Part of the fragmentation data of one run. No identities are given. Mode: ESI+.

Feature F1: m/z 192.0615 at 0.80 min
128.019(999)
146.030(221)
110.009(144)
151.035(57)
100.025(43)
82.014(17)
105.003(16)
105.963(16)
86.993(15)
118.035(13)
107.960(12)
169.046(11)

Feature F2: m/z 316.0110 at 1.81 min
203.000(999)
292.995(731)
230.994(306)
104.963(254)
301.997(232)
283.984(231)
122.974(210)
316.011(194)
274.984(145)
254.011(136)
216.979(135)
244.026(123)
228.979(111)
90.948(107)
144.958(107)
239.995(103)
249.005(88)
246.989(86)
174.969(77)
221.011(69)
232.974(67)
187.005(65)
113.964(62)
162.969(62)
160.989(60)
146.973(58)
311.005(56)
164.984(53)
272.021(52)
250.984(52)
184.005(52)
184.989(51)
278.980(50)
218.995(47)
72.938(47)
131.974(45)

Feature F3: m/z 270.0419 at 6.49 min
247.026(999)
270.042(121)
265.036(108)
229.015(67)
211.004(10)

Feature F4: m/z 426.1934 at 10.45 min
267.067(999)
385.166(874)
285.078(541)
367.155(315)
349.146(286)
245.047(243)
308.094(148)
257.083(85)
362.153(57)
265.052(50)
229.050(48)
271.062(34)
315.054(29)
380.163(28)
263.058(28)
245.022(27)
275.058(27)
403.169(23)
294.055(23)
398.179(23)
255.066(22)
244.979(19)

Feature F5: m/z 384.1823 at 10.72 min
343.156(999)
325.145(765)
307.135(154)
336.138(77)
305.119(19)
366.172(18)
356.164(16)
323.129(14)
341.126(13)
348.161(12)

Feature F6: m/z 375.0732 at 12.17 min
375.073(999)
339.097(239)
303.119(108)
301.123(73)
265.146(71)
337.101(65)
229.169(57)
267.144(23)
83.061(17)
147.117(12)
154.941(9)
260.260(9)
203.075(8)
58.953(8)

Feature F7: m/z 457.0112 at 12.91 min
457.010(999)
421.034(254)
385.057(108)
419.039(59)
349.079(56)
383.061(47)
347.084(46)
311.108(36)
275.131(35)
83.061(31)
313.103(21)
193.078(12)
72.985(11)
411.287(11)
114.114(11)
242.290(10)

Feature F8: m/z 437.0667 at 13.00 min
437.065(999)
401.089(216)
365.112(134)
329.135(64)
363.117(59)
327.141(55)
399.092(53)
83.061(37)
291.162(32)
255.186(16)
351.980(9)
289.147(9)
186.033(8)
62.978(8)

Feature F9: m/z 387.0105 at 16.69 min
387.010(999)
116.053(286)
172.115(284)
201.941(152)
57.070(75)
128.143(64)
59.991(44)
88.022(40)
224.957(24)
311.066(9)
208.075(6)
183.930(5)

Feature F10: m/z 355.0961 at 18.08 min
156.138(999)
57.070(562)
355.096(386)
100.076(103)

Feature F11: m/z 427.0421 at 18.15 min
427.041(999)
172.115(226)
116.053(148)
128.053(111)
241.973(86)
128.143(42)
57.070(40)
286.035(24)
59.991(16)
264.988(15)
67.880(12)
351.098(11)
67.884(11)
81.070(9)
84.081(8)
324.326(8)
309.053(6)
71.086(6)
149.131(6)
208.075(6)

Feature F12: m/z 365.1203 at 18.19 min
172.115(999)
263.200(620)
166.985(410)
116.053(271)
197.949(263)
204.087(242)
128.052(221)
198.958(171)
57.070(128)
160.025(72)
347.259(60)
363.322(55)
81.070(54)
204.104(52)
70.064(50)
69.952(48)
85.065(45)
50.962(43)

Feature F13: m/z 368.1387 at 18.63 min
293.091(999)
275.080(614)
368.139(222)
344.975(53)
86.060(46)
327.076(31)
350.339(23)
259.892(21)
351.106(20)
286.164(18)
89.873(17)

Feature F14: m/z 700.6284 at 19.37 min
143.016(999)
413.307(602)
55.018(336)
371.100(309)
89.006(272)
355.069(269)
683.601(215)
115.021(214)
299.061(176)
91.058(140)
445.119(123)
359.027(120)
372.100(105)
223.063(93)
285.008(90)
161.026(87)
248.236(65)
297.081(61)
429.087(59)
431.317(49)
356.071(48)
682.519(47)
71.086(45)
73.047(43)
682.634(41)
85.101(40)
57.070(39)
167.055(37)
105.001(37)
446.119(36)
73.029(34)
239.094(31)
225.041(30)
520.472(29)
262.251(29)
360.029(27)

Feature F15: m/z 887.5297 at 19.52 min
609.232(999)
549.211(717)
887.528(686)
581.237(157)
608.239(55)
859.532(44)
69.070(32)
521.217(32)
68.894(25)
548.241(23)
83.086(22)
533.254(20)
71.086(19)
592.259(14)
591.254(14)
593.274(13)
97.101(13)
553.244(12)
565.243(10)

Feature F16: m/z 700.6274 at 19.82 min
143.016(999)
413.307(572)
55.018(355)
89.006(286)
115.021(223)
683.598(182)
161.026(93)
105.001(54)
700.621(46)
431.318(46)
73.029(44)
71.086(42)
57.070(42)
682.629(38)
60.045(37)
282.277(32)
85.101(31)
264.268(28)
355.068(27)
81.070(27)
95.086(26)
123.116(23)
97.101(19)
59.050(19)
121.101(17)
299.060(17)
109.101(16)
147.116(16)
371.100(16)
239.093(15)
179.037(15)
69.070(14)
93.070(13)
135.116(13)
262.252(13)
107.085(13)

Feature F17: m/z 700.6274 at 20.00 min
143.016(999)
413.308(560)
55.018(308)
89.006(250)
683.599(231)
115.021(217)
161.027(78)
71.086(55)
700.633(55)
105.001(53)
248.237(50)
262.252(47)
682.630(47)
682.521(47)
57.070(44)
60.045(42)
431.319(41)
73.029(39)
520.468(39)
282.278(35)
85.101(33)
371.100(31)
95.086(26)
179.037(26)
502.459(26)
83.086(26)
355.067(25)
81.070(21)
69.070(21)
664.619(20)
109.101(19)
264.267(18)
147.117(17)
97.101(16)
67.055(15)
93.070(15)

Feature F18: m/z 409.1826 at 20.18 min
172.115(999)
116.053(383)
204.087(139)
57.070(139)
59.991(54)
83.086(33)
67.934(24)
89.042(23)
69.070(15)
67.938(14)

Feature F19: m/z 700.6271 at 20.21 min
143.016(999)
413.307(539)
55.018(327)
89.006(254)
115.021(225)
683.598(212)
682.634(95)
161.026(94)
282.278(67)
105.001(54)
60.045(53)
431.318(48)
71.086(47)
73.029(44)
81.070(39)
109.101(39)
57.070(36)
264.268(31)
664.620(30)
95.086(26)
300.289(24)
97.101(24)
59.050(23)
85.101(22)
179.037(22)
83.086(21)
69.070(19)
96.995(19)
135.117(18)
93.070(17)
123.117(16)
551.511(16)
107.086(16)
121.101(16)
147.117(15)
371.097(15)

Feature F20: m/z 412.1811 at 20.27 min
172.115(999)
173.119(838)
116.053(500)
175.114(286)
174.110(284)
57.070(242)
117.056(193)
118.048(156)
207.086(96)
119.052(79)
204.087(69)
74.888(62)
64.044(62)
85.074(60)

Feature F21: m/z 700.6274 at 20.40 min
143.016(999)
413.307(602)
55.018(301)
89.006(234)
683.599(228)
115.021(218)
161.026(87)
682.631(66)
700.633(66)
105.001(58)
282.278(44)
71.086(41)
431.317(40)
73.029(39)
60.045(36)
57.070(36)
85.102(34)
95.086(27)
264.266(24)
69.070(17)
81.070(17)
97.101(17)
121.101(14)
149.133(14)
83.086(14)
107.086(13)
123.116(13)
111.117(13)
300.288(12)
664.624(12)
109.101(12)
204.241(11)
427.304(11)
109.858(11)
179.038(11)
389.942(10)

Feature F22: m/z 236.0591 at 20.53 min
172.115(999)
116.053(753)
236.059(278)
57.070(216)
59.991(120)
64.037(10)

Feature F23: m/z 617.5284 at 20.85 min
617.534(999)
95.086(631)
109.101(506)
121.101(451)
81.070(433)
599.517(362)
149.132(337)
135.117(329)
107.086(319)
161.132(301)
93.070(251)
147.117(247)
159.117(229)
163.148(228)
133.101(223)
175.148(214)
189.163(205)
123.117(204)
187.148(199)
119.085(196)
177.163(189)
203.179(180)
173.132(177)
125.096(171)
69.070(162)
201.163(151)
137.132(140)
215.179(125)
97.101(118)
145.101(110)
179.143(105)
105.070(100)
68.004(93)
199.148(91)
139.112(90)
231.210(89)

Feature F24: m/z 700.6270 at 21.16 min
143.016(999)
413.307(535)
55.018(298)
89.006(259)
683.599(225)
115.021(210)
161.026(93)
105.001(68)
431.319(53)
71.086(53)
57.070(44)
73.029(33)
95.086(21)
97.101(21)
179.036(20)
85.101(18)
97.002(18)
537.490(17)
109.101(15)
69.070(12)
185.080(11)
429.302(11)
427.303(11)
291.194(11)
123.117(11)
346.241(11)
55.055(10)

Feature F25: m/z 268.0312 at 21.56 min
172.115(999)
268.031(508)
116.053(433)
204.087(356)
57.070(139)
59.991(58)
244.961(43)
172.977(41)
73.029(36)
195.122(22)
89.042(22)
223.116(13)
134.963(10)

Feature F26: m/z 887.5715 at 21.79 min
591.260(999)
609.248(570)
531.237(419)
549.206(299)
559.232(240)
869.553(195)
593.276(191)
608.264(129)
533.255(106)
592.263(81)
515.243(77)
581.239(76)
548.240(73)
590.250(61)
503.241(48)
69.070(33)
536.245(32)
846.501(30)
218.246(28)
427.500(27)
309.785(26)
787.662(26)
89.071(25)

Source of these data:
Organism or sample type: Solanum
MS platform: Q Exactive Plus
Preparation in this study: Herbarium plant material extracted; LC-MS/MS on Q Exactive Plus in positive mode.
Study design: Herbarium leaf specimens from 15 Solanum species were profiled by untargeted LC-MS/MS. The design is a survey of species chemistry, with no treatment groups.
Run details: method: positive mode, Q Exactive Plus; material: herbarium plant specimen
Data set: RFA Herbarium Solanum samples 2018
Accession: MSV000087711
